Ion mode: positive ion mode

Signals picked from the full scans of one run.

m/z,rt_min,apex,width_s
595.180,15.15,7.1e0,13
427.103,15.15,4.1e0,9
189.929,15.15,4.1e0,7
171.150,15.17,1.0e1,20
394.333,15.17,8.1e0,6
291.250,15.17,6.1e0,7
297.078,15.17,6.1e0,10
103.084,15.17,4.1e0,14
699.602,15.17,3.0e0,8
284.909,15.18,1.6e1,12
236.168,15.18,8.1e0,16
156.991,15.18,6.1e0,11
526.426,15.20,2.3e1,13
223.989,15.20,1.7e1,11
256.895,15.20,4.1e0,7
715.189,15.22,2.1e1,24
610.165,15.22,8.1e0,9
282.219,15.22,7.2e0,8
391.280,15.24,2.3e1,15
172.985,15.24,1.3e1,7
241.882,15.24,1.3e1,10
149.026,15.24,1.0e1,8
100.960,15.25,1.9e1,8
246.884,15.25,1.0e1,8
244.875,15.25,9.1e0,9
122.079,15.25,6.1e0,11
144.981,15.27,1.5e1,11
440.359,15.27,1.3e1,10
452.377,15.27,1.3e1,13
102.006,15.27,7.1e0,21
156.976,15.27,6.1e0,8
174.985,15.27,5.1e0,11
568.183,15.29,1.5e1,6
600.462,15.29,9.1e0,6
393.296,15.29,4.1e0,8
537.173,15.30,1.8e1,12
112.968,15.30,1.2e1,16
183.962,15.30,1.2e1,15
424.351,15.30,8.7e0,8
137.969,15.30,5.1e0,7
